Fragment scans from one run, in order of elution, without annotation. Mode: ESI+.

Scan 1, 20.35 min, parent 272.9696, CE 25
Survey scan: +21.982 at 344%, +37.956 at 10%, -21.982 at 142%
>70%	97.484, 272.970
30-70%	95.704, 138.486, 267.068

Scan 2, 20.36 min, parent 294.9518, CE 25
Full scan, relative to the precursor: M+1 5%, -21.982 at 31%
>70%	294.952
<10%	108.036, 141.125, 213.837, 215.056, 277.214

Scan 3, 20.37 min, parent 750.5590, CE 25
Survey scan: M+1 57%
>70%	88.113
<10%	76.069, 76.998, 217.208, 269.870, 320.133, 334.123, 334.163, 625.024

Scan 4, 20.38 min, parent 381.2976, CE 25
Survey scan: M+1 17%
>70%	381.295
10-30%	91.054, 212.172, 253.266

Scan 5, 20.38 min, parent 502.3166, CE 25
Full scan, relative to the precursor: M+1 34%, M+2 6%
>70%	88.113
10-30%	87.025, 168.922, 309.052

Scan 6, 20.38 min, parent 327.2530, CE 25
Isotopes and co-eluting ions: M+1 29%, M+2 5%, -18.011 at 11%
>70%	327.251
30-70%	89.060, 95.086, 109.101, 127.112, 133.086
10-30%	81.071, 97.102, 123.117, 137.132, 271.226

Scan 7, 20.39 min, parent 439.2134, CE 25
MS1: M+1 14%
>70%	102.128
30-70%	88.113

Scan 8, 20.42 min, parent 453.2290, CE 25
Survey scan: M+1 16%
>70%	102.128

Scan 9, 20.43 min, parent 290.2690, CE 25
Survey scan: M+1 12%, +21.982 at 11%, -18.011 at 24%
>70%	290.267
10-30%	242.249
<10%	122.082, 160.071

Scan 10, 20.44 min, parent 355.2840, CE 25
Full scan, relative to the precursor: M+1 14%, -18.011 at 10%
>70%	355.282
30-70%	82.946, 90.977
10-30%	95.887, 246.003, 305.349

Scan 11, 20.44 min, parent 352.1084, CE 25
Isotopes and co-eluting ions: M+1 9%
>70%	102.128

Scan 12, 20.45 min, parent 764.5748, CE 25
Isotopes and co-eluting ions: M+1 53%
>70%	102.128

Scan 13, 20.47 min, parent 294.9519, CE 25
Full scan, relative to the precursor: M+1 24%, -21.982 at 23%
>70%	294.952
30-70%	90.977, 158.965
10-30%	206.123, 277.217

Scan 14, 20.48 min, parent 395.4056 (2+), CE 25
>70%	386.892, 395.405
10-30%	387.394
<10%	123.092, 337.850, 338.351, 351.866, 358.364, 360.379, 522.598, 732.745

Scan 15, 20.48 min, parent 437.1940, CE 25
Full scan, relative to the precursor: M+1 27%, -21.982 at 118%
>70%	437.192
<10%	85.928, 96.922, 150.941, 171.812, 185.032, 217.069, 359.382

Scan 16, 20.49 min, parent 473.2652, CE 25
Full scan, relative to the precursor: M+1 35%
>70%	308.855, 356.335, 425.901

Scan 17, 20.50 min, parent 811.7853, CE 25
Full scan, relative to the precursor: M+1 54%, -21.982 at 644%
>70%	811.786
<10%	206.072

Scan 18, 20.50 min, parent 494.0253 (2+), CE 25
>70%	282.316, 472.504
30-70%	705.735
10-30%	141.102, 184.145, 327.373, 331.849, 353.372, 456.981, 473.007, 494.025, 565.639, 660.676, 706.737
<10%	97.482, 283.321, 310.347, 337.849, 353.873, 485.515, 662.694, 687.725

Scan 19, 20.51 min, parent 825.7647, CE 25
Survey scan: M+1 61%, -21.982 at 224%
>70%	825.765
<10%	98.088, 140.144, 148.943, 206.073, 226.952, 234.103

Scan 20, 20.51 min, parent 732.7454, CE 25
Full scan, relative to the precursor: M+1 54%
>70%	732.748
10-30%	168.113, 522.599
<10%	123.092, 184.074, 189.927, 211.157, 231.165, 315.032, 377.964, 565.644

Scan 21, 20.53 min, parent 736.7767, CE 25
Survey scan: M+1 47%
>70%	565.640, 736.777
30-70%	172.145
10-30%	75.092, 154.134, 155.118, 215.187, 548.613, 718.766
<10%	84.081, 127.123, 197.176, 522.597, 662.692, 719.751

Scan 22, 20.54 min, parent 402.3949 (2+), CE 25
>70%	393.882
30-70%	97.485, 267.268
10-30%	85.077, 97.479, 123.092, 127.123, 275.265, 344.843, 358.855, 367.370, 393.388, 394.384, 522.596, 537.519, 718.952
<10%	84.646, 95.741, 98.480, 142.426, 275.057, 436.777

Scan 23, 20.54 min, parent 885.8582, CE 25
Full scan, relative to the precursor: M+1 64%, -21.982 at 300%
>70%	885.859
<10%	114.063, 145.874, 351.363, 386.227, 513.719, 730.521

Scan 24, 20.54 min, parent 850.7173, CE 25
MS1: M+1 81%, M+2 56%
>70%	259.098, 316.119
30-70%	220.087
10-30%	202.040, 275.093, 850.708
<10%	104.145, 125.109, 150.197, 168.817, 178.054, 206.072, 220.107, 226.951, 245.261, 259.126, 260.106, 273.078, 285.251, 597.425, 810.699

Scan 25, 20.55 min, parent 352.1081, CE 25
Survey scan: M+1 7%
>70%	102.128

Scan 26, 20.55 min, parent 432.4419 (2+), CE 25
>70%	432.443
10-30%	97.480, 423.927
<10%	89.071, 95.546, 97.487, 109.457, 125.428, 281.233, 319.831, 337.849, 351.863, 360.377, 395.400, 404.411, 424.427, 565.642, 719.745, 733.732

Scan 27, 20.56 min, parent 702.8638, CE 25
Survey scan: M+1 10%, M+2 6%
>70%	226.952
10-30%	158.964, 362.927
<10%	90.977, 294.939, 430.912

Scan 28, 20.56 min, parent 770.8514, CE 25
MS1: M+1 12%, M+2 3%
>70%	226.952
10-30%	158.964, 362.927, 430.914
<10%	90.977, 226.928, 226.974, 294.940

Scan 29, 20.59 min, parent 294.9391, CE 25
>70%	90.977
30-70%	158.964, 164.921, 277.216
10-30%	203.207, 242.248

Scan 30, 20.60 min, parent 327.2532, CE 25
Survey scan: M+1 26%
>70%	127.112, 327.252
30-70%	95.086
10-30%	89.060, 109.101, 121.101, 123.117, 133.085, 225.221, 296.745, 300.204, 322.208

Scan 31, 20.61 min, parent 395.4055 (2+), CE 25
>70%	386.892, 395.406
10-30%	387.394
<10%	97.484, 337.850, 358.365, 522.597, 715.718, 732.740

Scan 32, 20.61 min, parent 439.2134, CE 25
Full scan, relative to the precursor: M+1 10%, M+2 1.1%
>70%	102.128
30-70%	88.113
<10%	94.948

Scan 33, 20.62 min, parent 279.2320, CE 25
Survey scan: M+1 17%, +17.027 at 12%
>70%	279.229
30-70%	95.086, 149.023
10-30%	80.948, 81.070, 93.071, 107.086, 121.101, 131.087, 135.117, 161.833, 229.979, 243.211, 261.221

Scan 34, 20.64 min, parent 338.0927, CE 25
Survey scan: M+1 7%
>70%	88.113
30-70%	97.480
<10%	86.321, 101.350, 110.231, 197.598, 218.335

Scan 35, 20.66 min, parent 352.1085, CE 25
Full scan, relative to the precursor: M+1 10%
>70%	102.128
<10%	97.483

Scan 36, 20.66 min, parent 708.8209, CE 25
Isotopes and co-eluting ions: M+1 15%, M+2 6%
>70%	300.896
30-70%	232.908, 368.883, 436.869
<10%	129.090, 164.921, 308.203, 315.888, 504.865

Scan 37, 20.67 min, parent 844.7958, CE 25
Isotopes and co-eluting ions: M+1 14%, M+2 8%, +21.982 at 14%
>70%	300.896, 368.883, 436.870
30-70%	504.860
10-30%	90.977, 232.908, 572.842, 733.188, 768.310
<10%	394.689, 468.933, 692.871, 728.337

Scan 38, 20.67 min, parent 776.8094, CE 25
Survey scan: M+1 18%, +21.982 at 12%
>70%	300.895
30-70%	368.882, 436.871
10-30%	232.908, 504.855
<10%	192.954, 400.887, 503.946, 605.197

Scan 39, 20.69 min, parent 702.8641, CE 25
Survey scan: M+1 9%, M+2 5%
>70%	226.951
10-30%	90.977, 158.964, 362.927
<10%	294.878, 294.939, 362.867, 430.855, 430.911

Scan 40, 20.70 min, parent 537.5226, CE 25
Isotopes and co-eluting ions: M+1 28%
>70%	537.522
10-30%	123.092, 207.162, 225.172, 299.059, 313.358, 382.661, 447.860, 463.438, 483.025
<10%	152.026, 155.835, 218.024

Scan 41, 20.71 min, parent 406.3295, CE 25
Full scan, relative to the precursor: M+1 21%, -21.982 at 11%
>70%	360.324, 406.328
30-70%	99.044
10-30%	155.152, 268.174, 385.354, 388.347

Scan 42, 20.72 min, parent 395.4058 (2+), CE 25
>70%	386.892, 395.406
10-30%	387.395
<10%	90.718, 97.483, 113.916, 127.240, 166.148, 200.876, 220.386, 233.385, 243.212, 272.019, 295.614, 337.849, 386.843

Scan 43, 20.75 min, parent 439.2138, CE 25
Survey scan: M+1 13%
>70%	102.128
30-70%	88.113
<10%	97.483, 99.693, 110.429, 115.251, 168.658, 170.691, 189.084

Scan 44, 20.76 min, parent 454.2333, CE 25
>70%	102.128, 103.132
30-70%	82.900, 82.984, 94.096, 172.170, 349.756

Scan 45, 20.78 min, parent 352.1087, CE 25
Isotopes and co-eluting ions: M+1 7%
>70%	102.128
10-30%	97.484
<10%	97.479, 99.072, 104.189, 143.635, 210.576, 261.629, 316.405, 349.498

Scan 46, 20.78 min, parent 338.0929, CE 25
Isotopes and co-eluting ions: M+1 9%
>70%	88.113
10-30%	127.844, 231.839

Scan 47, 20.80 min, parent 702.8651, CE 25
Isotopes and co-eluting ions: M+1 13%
>70%	226.952
10-30%	90.978, 158.964, 362.866, 362.928, 430.852
<10%	301.882, 495.313, 583.587

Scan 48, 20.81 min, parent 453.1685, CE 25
>70%	102.128
10-30%	453.167
<10%	95.086, 316.869

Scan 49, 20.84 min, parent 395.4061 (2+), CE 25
>70%	386.894, 395.406
30-70%	97.482, 387.392
10-30%	75.365, 82.369, 87.095, 101.151, 152.997, 158.998, 160.775, 261.382, 279.767, 296.385, 313.547, 324.889

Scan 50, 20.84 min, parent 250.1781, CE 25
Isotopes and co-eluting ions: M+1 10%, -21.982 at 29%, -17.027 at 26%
>70%	250.179
10-30%	204.226

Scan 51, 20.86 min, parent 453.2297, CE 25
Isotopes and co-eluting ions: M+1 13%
>70%	102.128
<10%	75.874, 240.856, 316.872, 318.138, 428.162

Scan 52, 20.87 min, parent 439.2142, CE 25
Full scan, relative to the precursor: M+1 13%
>70%	102.128
30-70%	88.113
10-30%	82.145, 97.481, 108.602, 239.503, 287.303
<10%	119.178, 125.200

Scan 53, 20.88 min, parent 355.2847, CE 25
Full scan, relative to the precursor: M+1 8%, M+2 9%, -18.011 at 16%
>70%	355.283
30-70%	97.484, 111.222, 113.278, 240.016

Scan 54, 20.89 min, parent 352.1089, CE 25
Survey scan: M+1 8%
>70%	102.128
<10%	90.206, 97.479, 97.485, 104.894

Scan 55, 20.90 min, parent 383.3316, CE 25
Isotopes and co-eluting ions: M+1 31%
>70%	383.331
10-30%	81.071
<10%	95.086, 117.871, 306.371

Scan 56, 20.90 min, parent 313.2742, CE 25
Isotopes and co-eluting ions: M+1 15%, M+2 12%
>70%	244.871, 313.273
30-70%	78.010, 109.102, 152.041, 186.912, 193.123

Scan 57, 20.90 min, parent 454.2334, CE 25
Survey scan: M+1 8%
>70%	102.128, 103.132, 218.148, 282.048, 326.104, 406.797
30-70%	132.883

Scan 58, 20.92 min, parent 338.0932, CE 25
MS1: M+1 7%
>70%	88.113, 97.484
30-70%	100.760
10-30%	86.585, 118.853, 130.745, 265.652, 328.428

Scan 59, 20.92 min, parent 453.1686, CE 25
>70%	102.128
10-30%	453.169
<10%	316.869, 447.284

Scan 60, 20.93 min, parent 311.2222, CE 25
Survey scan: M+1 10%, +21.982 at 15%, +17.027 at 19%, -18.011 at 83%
>70%	100.221, 159.057, 159.587, 199.928, 264.046

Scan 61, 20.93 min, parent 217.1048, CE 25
>70%	217.105
10-30%	80.948, 90.977
<10%	147.117, 151.042, 155.070

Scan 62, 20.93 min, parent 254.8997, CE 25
>70%	186.912
30-70%	204.922
10-30%	81.070
<10%	237.185

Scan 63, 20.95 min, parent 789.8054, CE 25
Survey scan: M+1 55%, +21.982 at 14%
>70%	789.803
10-30%	207.161, 565.639, 715.719
<10%	102.138, 123.092, 208.146, 225.171, 548.608, 630.500, 679.117, 761.735

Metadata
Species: Homo sapiens
Acquired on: Thermo Q Exactive Orbitrap
Genotype: STBD1 knockdown (shSTBD1)
Method: positive ion mode
Extract: methanol-chloroform lipid extraction
Material: renal cancer cells
Strain: RCC4
Medium: DMEM with 10% fetal bovine serum
Study: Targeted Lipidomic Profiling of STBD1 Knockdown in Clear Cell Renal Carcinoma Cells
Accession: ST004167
